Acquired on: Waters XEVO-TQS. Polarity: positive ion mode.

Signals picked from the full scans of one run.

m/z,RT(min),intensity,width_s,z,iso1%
415.222,0.63,1.3e8,13,-,-
348.839,0.74,3.5e7,16,-,-
267.922,0.90,2.3e7,82,-,-
268.114,0.90,2.2e7,89,-,-
212.481,0.95,1.3e8,19,-,-
202.302,0.95,1.3e8,16,-,-
202.110,0.95,1.3e8,16,-,-
202.174,0.95,1.3e8,19,-,-
202.046,0.95,1.3e8,16,-,-
201.982,0.95,1.3e8,16,-,-
202.238,0.95,1.2e8,16,-,-
202.366,0.95,1.2e8,16,-,-
201.918,0.95,1.2e8,16,-,-
201.854,0.95,1.1e8,13,-,-
202.430,0.95,1.0e8,13,-,-
201.790,0.95,9.3e7,13,-,-
202.494,0.95,7.8e7,13,-,-
201.726,0.95,7.7e7,9,-,-
610.265,0.95,3.1e7,79,-,-
610.393,0.95,2.7e7,76,-,-
610.649,0.95,2.6e7,79,-,-
610.777,0.95,2.5e7,76,-,-
610.969,0.95,2.5e7,76,-,-
145.003,0.95,2.4e7,70,-,-
610.521,0.95,2.4e7,82,-,-
610.905,0.95,2.4e7,79,-,-
611.097,0.95,2.3e7,76,-,-
611.865,0.95,2.3e7,79,-,-
611.033,0.95,2.2e7,79,-,-
609.433,0.95,2.2e7,79,-,-
610.585,0.95,2.2e7,82,-,-
610.841,0.95,2.2e7,82,-,-
144.875,0.95,2.2e7,73,-,-
612.185,0.95,2.2e7,79,-,-
145.131,0.95,2.2e7,70,-,-
611.161,0.95,2.2e7,82,-,-
514.762,1.00,1.3e8,79,-,-
212.161,1.00,1.3e8,13,-,-
212.097,1.00,1.3e8,13,-,-
212.033,1.00,1.3e8,16,-,-
211.969,1.00,1.3e8,13,-,-
211.905,1.00,1.3e8,13,-,-
211.841,1.00,1.3e8,13,-,-
211.713,1.00,1.3e8,9,-,-
211.649,1.00,1.3e8,9,-,-
211.777,1.00,1.3e8,9,-,-
212.225,1.00,1.3e8,16,-,-
212.289,1.00,1.3e8,13,-,-
458.047,1.00,1.3e8,85,-,-
458.559,1.00,1.3e8,85,-,-
212.417,1.00,1.3e8,9,-,-
212.353,1.00,1.3e8,13,-,-
486.276,1.00,1.3e8,79,-,-
486.340,1.00,1.3e8,79,-,-
486.212,1.00,1.3e8,79,-,-
486.468,1.00,1.3e8,79,-,-
458.687,1.00,1.3e8,82,-,-
486.404,1.00,1.3e8,79,-,-
486.148,1.00,1.3e8,79,-,-
457.855,1.00,1.3e8,82,-,-
486.532,1.00,1.3e8,79,-,-
486.084,1.00,1.3e8,79,-,-
514.826,1.00,1.2e8,82,-,-
486.596,1.00,1.2e8,79,-,-
486.020,1.00,1.2e8,79,-,-
458.751,1.00,1.1e8,79,-,-
486.661,1.00,1.1e8,79,-,-
515.466,1.00,1.1e8,82,-,-
514.890,1.00,1.1e8,79,-,-
485.956,1.00,1.1e8,79,-,-
515.402,1.00,1.1e8,82,-,-
514.954,1.00,1.0e8,82,-,-
515.082,1.00,9.5e7,79,-,-
486.724,1.00,9.3e7,79,-,-
485.892,1.00,9.2e7,79,-,-
459.391,1.00,9.1e7,82,-,-
458.815,1.00,9.0e7,82,-,-
459.199,1.00,9.0e7,82,-,-
458.879,1.00,8.9e7,85,-,-
459.327,1.00,8.6e7,79,-,-
458.943,1.00,8.6e7,85,-,-
515.914,1.00,3.2e7,85,-,-
487.749,1.00,3.1e7,85,-,-
610.457,1.00,2.4e7,82,-,-
268.050,1.00,2.3e7,85,-,-
610.713,1.00,2.2e7,82,-,-
459.839,1.05,2.7e7,85,-,-
304.028,1.11,1.3e8,219,-,-
333.667,1.11,1.3e8,222,-,-
304.412,1.11,1.3e8,219,-,-
304.348,1.11,1.3e8,219,-,-
304.284,1.11,1.3e8,219,-,-
304.092,1.11,1.3e8,219,-,-
304.220,1.11,1.3e8,219,-,-
304.156,1.11,1.3e8,219,-,-
240.202,1.11,2.7e7,213,-,-
239.946,1.11,2.3e7,213,-,-
303.964,1.16,1.3e8,219,-,-
459.071,1.16,8.1e7,82,-,-
240.138,1.16,2.5e7,85,-,-
240.010,1.16,2.4e7,210,-,-
304.476,1.21,1.3e8,219,-,-
304.604,1.21,1.1e8,219,-,-
513.737,1.21,3.0e7,85,-,-
240.330,1.21,2.9e7,166,-,-
240.394,1.21,2.8e7,169,-,-
485.764,1.27,3.7e7,85,-,-
240.266,1.27,2.7e7,197,-,-
457.919,1.32,1.3e8,82,-,-
240.458,1.32,2.2e7,213,-,-
513.865,1.37,1.3e8,79,-,-
515.850,1.37,3.9e7,89,-,-
513.929,1.42,1.3e8,82,-,-
457.983,1.42,1.3e8,85,-,-
515.978,1.42,2.5e7,89,-,-
458.623,1.48,1.3e8,82,-,-
459.135,1.48,8.6e7,79,-,-
304.668,1.48,6.8e7,216,-,-
305.564,1.48,3.5e7,191,-,-
459.903,1.48,2.2e7,76,-,-
303.964,1.53,1.3e8,219,-,-
304.540,1.53,1.3e8,219,-,-
303.836,1.53,1.3e8,219,-,-
136.040,1.53,8.7e7,13,-,-
136.104,1.53,8.5e7,16,-,-
135.975,1.53,8.0e7,13,-,-
135.911,1.53,7.9e7,16,-,-
136.232,1.53,7.9e7,13,-,-
136.168,1.53,7.6e7,13,-,-
135.847,1.53,7.6e7,13,-,-
135.783,1.53,7.6e7,13,-,-
136.296,1.53,7.0e7,13,-,-
135.719,1.53,6.8e7,13,-,-
136.360,1.53,5.3e7,13,-,-
135.655,1.53,5.0e7,13,-,-
135.591,1.53,3.5e7,13,-,-
305.628,1.53,2.3e7,213,-,-
303.900,1.58,1.3e8,219,-,-
240.074,1.69,2.6e7,213,-,-
457.983,1.79,1.3e8,85,-,-
303.644,1.95,2.4e7,213,-,-
304.028,2.06,1.3e8,219,-,-
112.031,2.11,4.3e7,13,-,-
112.095,2.11,4.3e7,13,-,-
112.159,2.11,4.2e7,13,-,-
112.223,2.11,4.0e7,13,-,-
111.903,2.11,3.7e7,13,-,-
111.967,2.11,3.6e7,13,-,-
112.287,2.11,3.5e7,13,-,-
111.775,2.11,3.4e7,13,-,-
111.839,2.11,3.3e7,13,-,-
760.299,2.16,3.5e7,99,-,-
760.235,2.16,3.4e7,68,-,-
760.427,2.16,2.9e7,102,-,-
760.811,2.16,2.4e7,105,-,-
761.067,2.16,2.3e7,172,-,-
760.619,2.16,2.3e7,115,-,-
760.939,2.16,2.3e7,169,-,-
761.131,2.16,2.2e7,90,-,-
760.747,2.16,2.2e7,181,-,-
758.763,2.42,5.8e7,71,-,-
760.363,2.42,3.3e7,64,-,-
760.555,2.42,2.8e7,61,-,-
760.875,2.42,2.5e7,105,-,-
333.667,2.48,1.3e8,222,-,-
833.906,2.48,3.3e7,68,-,-
833.778,2.48,3.2e7,80,-,-
834.034,2.48,3.1e7,49,-,-
760.491,2.48,2.8e7,64,-,-
757.355,2.48,2.7e7,64,-,-
834.162,2.48,2.7e7,74,-,-
834.354,2.48,2.4e7,49,-,-
761.003,2.48,2.2e7,172,-,-
834.418,2.48,2.1e7,77,-,-
304.220,2.53,1.3e8,219,-,-
304.284,2.58,1.3e8,219,-,-
304.156,2.58,1.3e8,219,-,-
152.045,2.58,8.3e7,16,-,-
152.173,2.58,8.3e7,16,-,-
152.237,2.58,8.1e7,16,-,-
151.917,2.58,8.0e7,16,-,-
152.109,2.58,7.9e7,16,-,-
152.301,2.58,7.4e7,13,-,-
151.853,2.58,7.2e7,16,-,-
151.789,2.58,7.1e7,16,-,-
151.725,2.58,5.8e7,13,-,-
151.661,2.58,5.7e7,13,-,-
151.597,2.58,4.9e7,13,-,-
152.365,2.58,4.5e7,13,-,-
304.412,2.64,1.3e8,219,-,-
304.348,2.64,1.3e8,219,-,-
304.092,2.64,1.3e8,219,-,-
151.981,2.64,7.5e7,16,-,-
513.737,2.64,2.3e7,124,-,-
304.284,2.92,1.3e8,219,-,-
333.667,3.08,1.3e8,222,-,-
140.073,3.08,2.7e7,45,-,-
139.945,3.08,2.6e7,45,-,-
140.201,3.08,2.2e7,49,-,-
139.753,3.13,2.6e7,49,-,-
